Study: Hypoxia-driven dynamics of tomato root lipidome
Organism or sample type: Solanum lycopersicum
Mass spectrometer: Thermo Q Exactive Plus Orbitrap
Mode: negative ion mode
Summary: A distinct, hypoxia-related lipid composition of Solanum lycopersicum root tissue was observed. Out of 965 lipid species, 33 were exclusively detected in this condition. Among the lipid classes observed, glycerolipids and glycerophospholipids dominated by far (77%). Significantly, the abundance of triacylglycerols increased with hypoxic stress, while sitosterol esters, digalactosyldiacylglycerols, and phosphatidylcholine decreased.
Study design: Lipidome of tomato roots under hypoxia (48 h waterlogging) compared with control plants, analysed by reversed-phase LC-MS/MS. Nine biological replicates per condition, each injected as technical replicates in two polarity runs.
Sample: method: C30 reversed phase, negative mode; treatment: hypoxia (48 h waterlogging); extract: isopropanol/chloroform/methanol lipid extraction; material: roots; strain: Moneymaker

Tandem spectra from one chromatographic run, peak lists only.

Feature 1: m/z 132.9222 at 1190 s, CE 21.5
| m/z | rel. int. |
|---|---|
| 71.0867 | 2 |
| 100.9322 | 10 |
| 115.9194 | 100 |
| 116.9197 | 5 |
| 132.9222 | 18 |

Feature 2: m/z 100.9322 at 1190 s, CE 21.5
| m/z | rel. int. |
|---|---|
| 99.9243 | 24 |
| 100.8987 | 1 |
| 100.9247 | 23 |
| 100.9322 | 100 |
| 100.9626 | 1 |

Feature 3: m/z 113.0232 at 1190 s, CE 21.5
| m/z | rel. int. |
|---|---|
| 59.0487 | 1 |
| 68.9942 | 100 |

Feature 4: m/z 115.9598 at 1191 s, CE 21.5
| m/z | rel. int. |
|---|---|
| 70.5210 | 12 |
| 99.9243 | 100 |
| 115.9594 | 6 |

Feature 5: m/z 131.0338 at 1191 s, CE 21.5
| m/z | rel. int. |
|---|---|
| 85.0645 | 8 |
| 87.0437 | 14 |
| 98.9375 | 7 |
| 99.9242 | 25 |
| 113.9249 | 100 |
| 131.0337 | 8 |

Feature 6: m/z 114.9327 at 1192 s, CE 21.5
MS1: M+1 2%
| m/z | rel. int. |
|---|---|
| 68.9943 | 14 |
| 71.0120 | 1 |
| 83.9294 | 1 |
| 97.9299 | 11 |
| 99.9243 | 66 |
| 111.8737 | 1 |
| 114.9327 | 100 |

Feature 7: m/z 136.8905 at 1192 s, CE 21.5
| m/z | rel. int. |
|---|---|
| 93.0331 | 19 |
| 99.9250 | 2 |
| 136.8906 | 100 |

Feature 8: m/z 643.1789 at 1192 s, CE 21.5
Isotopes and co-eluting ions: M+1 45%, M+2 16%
| m/z | rel. int. |
|---|---|
| 56.0201 | 3 |
| 63.9298 | 3 |
| 100.9322 | 16 |
| 115.9194 | 49 |
| 134.0468 | 3 |
| 158.9745 | 100 |
| 344.6761 | 3 |
| 376.8202 | 3 |
| 526.8904 | 4 |

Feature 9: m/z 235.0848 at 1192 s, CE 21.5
| m/z | rel. int. |
|---|---|
| 69.9324 | 15 |
| 90.9322 | 58 |
| 102.9321 | 39 |
| 103.9187 | 24 |
| 128.9844 | 42 |
| 145.0160 | 100 |
| 146.9586 | 80 |
| 173.0110 | 30 |
| 178.0401 | 23 |
| 202.9392 | 48 |

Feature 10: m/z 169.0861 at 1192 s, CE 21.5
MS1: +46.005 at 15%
| m/z | rel. int. |
|---|---|
| 77.0827 | 5 |
| 97.0643 | 10 |
| 116.8985 | 5 |
| 125.0602 | 8 |
| 125.0958 | 100 |
| 169.0863 | 43 |

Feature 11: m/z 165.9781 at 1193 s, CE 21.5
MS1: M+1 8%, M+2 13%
| m/z | rel. int. |
|---|---|
| 70.0916 | 7 |
| 90.0978 | 1 |
| 93.9052 | 1 |
| 120.1221 | 1 |
| 138.1592 | 1 |
| 140.1384 | 1 |
| 159.1339 | 1 |
| 165.9781 | 100 |

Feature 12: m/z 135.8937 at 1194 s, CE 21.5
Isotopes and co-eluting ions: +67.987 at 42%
| m/z | rel. int. |
|---|---|
| 59.9588 | 4 |
| 71.0896 | 17 |
| 71.0939 | 11 |
| 71.0969 | 6 |
| 93.0330 | 7 |
| 135.8935 | 100 |

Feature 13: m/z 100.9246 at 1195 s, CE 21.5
| m/z | rel. int. |
|---|---|
| 99.9244 | 29 |
| 100.9011 | 1 |
| 100.9247 | 25 |
| 100.9322 | 100 |
| 100.9669 | 1 |

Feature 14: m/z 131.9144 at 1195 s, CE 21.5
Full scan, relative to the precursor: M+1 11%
| m/z | rel. int. |
|---|---|
| 99.9243 | 8 |
| 100.9321 | 7 |
| 115.9194 | 100 |

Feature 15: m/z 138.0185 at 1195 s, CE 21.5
| m/z | rel. int. |
|---|---|
| 61.0330 | 2 |
| 69.9403 | 2 |
| 70.0668 | 12 |
| 70.0710 | 7 |
| 96.9586 | 2 |
| 108.0202 | 9 |
| 110.1180 | 2 |
| 138.0184 | 100 |

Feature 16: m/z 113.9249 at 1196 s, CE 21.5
| m/z | rel. int. |
|---|---|
| 57.0332 | 1 |
| 59.0488 | 1 |
| 68.9942 | 39 |
| 69.9976 | 34 |
| 97.9299 | 12 |
| 113.9249 | 100 |

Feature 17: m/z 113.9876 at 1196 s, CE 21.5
| m/z | rel. int. |
|---|---|
| 59.0487 | 3 |
| 68.9943 | 100 |
| 69.9976 | 83 |
| 97.9299 | 35 |
| 113.9877 | 18 |

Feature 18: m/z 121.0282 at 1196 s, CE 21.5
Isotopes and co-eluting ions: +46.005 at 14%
| m/z | rel. int. |
|---|---|
| 70.8798 | 11 |
| 70.8840 | 4 |
| 83.8646 | 4 |
| 94.0286 | 6 |
| 100.9242 | 3 |
| 121.0282 | 100 |

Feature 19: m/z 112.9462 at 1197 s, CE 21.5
| m/z | rel. int. |
|---|---|
| 59.0487 | 2 |
| 68.9942 | 100 |

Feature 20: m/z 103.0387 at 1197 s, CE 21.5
| m/z | rel. int. |
|---|---|
| 57.0331 | 100 |
| 59.0486 | 22 |
| 99.9241 | 22 |
| 100.9246 | 49 |
| 103.0387 | 18 |

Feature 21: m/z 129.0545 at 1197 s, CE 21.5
| m/z | rel. int. |
|---|---|
| 68.9480 | 100 |
| 68.9522 | 21 |
| 84.9373 | 6 |
| 84.9836 | 5 |
| 85.0278 | 13 |
| 90.1190 | 5 |
| 99.9245 | 33 |
| 101.0230 | 6 |
| 129.0548 | 5 |

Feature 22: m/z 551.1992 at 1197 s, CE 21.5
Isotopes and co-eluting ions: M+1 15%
| m/z | rel. int. |
|---|---|
| 54.0569 | 3 |
| 68.9941 | 9 |
| 112.9843 | 100 |
| 165.1770 | 3 |
| 438.4941 | 3 |
| 448.9890 | 3 |

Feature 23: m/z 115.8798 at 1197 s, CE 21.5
| m/z | rel. int. |
|---|---|
| 71.0909 | 7 |
| 99.9244 | 100 |
| 115.8768 | 5 |

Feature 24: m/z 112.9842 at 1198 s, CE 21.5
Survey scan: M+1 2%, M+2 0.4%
| m/z | rel. int. |
|---|---|
| 59.0488 | 1 |
| 68.9942 | 100 |
| 112.9842 | 9 |

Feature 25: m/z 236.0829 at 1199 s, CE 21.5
| m/z | rel. int. |
|---|---|
| 87.9236 | 7 |
| 91.9299 | 26 |
| 103.9189 | 29 |
| 103.9296 | 8 |
| 135.9924 | 10 |
| 146.9368 | 8 |
| 174.0085 | 28 |
| 176.0244 | 75 |
| 178.0400 | 100 |
| 178.9203 | 7 |
| 190.9273 | 11 |
| 203.9418 | 11 |
| 204.9396 | 17 |
| 210.2597 | 7 |
| 236.0827 | 24 |

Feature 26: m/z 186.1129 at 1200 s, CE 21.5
| m/z | rel. int. |
|---|---|
| 71.0610 | 10 |
| 71.0652 | 7 |
| 125.0959 | 58 |
| 139.8879 | 4 |
| 141.9048 | 5 |
| 142.8970 | 17 |
| 158.8923 | 24 |
| 169.0864 | 4 |
| 186.1128 | 100 |

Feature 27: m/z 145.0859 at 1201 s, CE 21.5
| m/z | rel. int. |
|---|---|
| 70.9817 | 4 |
| 83.0486 | 3 |
| 99.9243 | 5 |
| 100.9322 | 73 |
| 101.0595 | 3 |
| 101.9323 | 7 |
| 115.9194 | 100 |
| 116.9195 | 9 |
| 116.9273 | 4 |
| 132.9220 | 1 |
| 145.0854 | 1 |

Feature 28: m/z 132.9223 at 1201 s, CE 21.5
| m/z | rel. int. |
|---|---|
| 71.0852 | 2 |
| 100.9322 | 9 |
| 115.9194 | 100 |
| 116.9194 | 5 |
| 132.9222 | 18 |

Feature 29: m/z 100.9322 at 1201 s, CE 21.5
| m/z | rel. int. |
|---|---|
| 83.9291 | 1 |
| 100.9322 | 100 |

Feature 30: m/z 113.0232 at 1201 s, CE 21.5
| m/z | rel. int. |
|---|---|
| 59.0487 | 1 |
| 68.9943 | 100 |
| 70.1749 | 2 |

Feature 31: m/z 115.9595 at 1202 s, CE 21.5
| m/z | rel. int. |
|---|---|
| 68.8912 | 23 |
| 68.8954 | 24 |
| 99.9243 | 100 |
| 115.9594 | 4 |

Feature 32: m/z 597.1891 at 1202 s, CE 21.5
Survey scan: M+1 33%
| m/z | rel. int. |
|---|---|
| 70.9858 | 13 |
| 100.9323 | 23 |
| 112.9843 | 12 |
| 115.9194 | 42 |
| 158.9745 | 100 |
| 184.9140 | 3 |
| 314.7298 | 3 |

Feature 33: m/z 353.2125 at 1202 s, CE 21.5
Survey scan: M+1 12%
| m/z | rel. int. |
|---|---|
| 53.0339 | 2 |
| 56.9779 | 2 |
| 127.9834 | 3 |
| 145.9020 | 3 |
| 176.1960 | 2 |
| 353.2124 | 100 |

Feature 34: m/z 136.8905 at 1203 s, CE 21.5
| m/z | rel. int. |
|---|---|
| 93.0332 | 17 |
| 105.0923 | 1 |
| 107.0916 | 1 |
| 121.9121 | 1 |
| 136.8906 | 100 |

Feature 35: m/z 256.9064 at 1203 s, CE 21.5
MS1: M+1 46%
| m/z | rel. int. |
|---|---|
| 88.0192 | 2 |
| 99.9243 | 3 |
| 112.9839 | 2 |
| 162.8875 | 3 |
| 189.0646 | 2 |
| 198.8636 | 100 |
| 210.9485 | 2 |

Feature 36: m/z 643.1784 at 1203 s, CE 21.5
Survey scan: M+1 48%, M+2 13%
| m/z | rel. int. |
|---|---|
| 53.0414 | 3 |
| 100.9321 | 22 |
| 115.9194 | 45 |
| 158.9744 | 100 |
| 313.9457 | 3 |
| 388.7622 | 3 |

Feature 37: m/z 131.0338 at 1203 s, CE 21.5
| m/z | rel. int. |
|---|---|
| 85.0642 | 7 |
| 87.0436 | 20 |
| 98.9378 | 4 |
| 99.9244 | 26 |
| 113.0231 | 3 |
| 113.9249 | 100 |
| 131.0337 | 9 |

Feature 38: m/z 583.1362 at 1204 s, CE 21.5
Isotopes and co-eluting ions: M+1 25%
| m/z | rel. int. |
|---|---|
| 71.0878 | 17 |
| 71.0931 | 45 |
| 71.0967 | 27 |
| 98.9472 | 20 |
| 100.9322 | 22 |
| 115.9121 | 12 |
| 115.9189 | 61 |
| 144.9222 | 100 |
| 156.8476 | 11 |
| 286.2719 | 16 |
| 330.7429 | 12 |
| 355.8634 | 13 |
| 466.2452 | 13 |
| 526.9791 | 17 |
| 569.8989 | 13 |

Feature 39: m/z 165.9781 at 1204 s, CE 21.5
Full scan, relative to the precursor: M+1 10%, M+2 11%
| m/z | rel. int. |
|---|---|
| 53.0291 | 1 |
| 57.9741 | 1 |
| 81.8977 | 1 |
| 134.0052 | 1 |
| 165.9781 | 100 |

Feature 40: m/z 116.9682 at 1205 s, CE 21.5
| m/z | rel. int. |
|---|---|
| 99.9243 | 100 |
| 100.9246 | 13 |
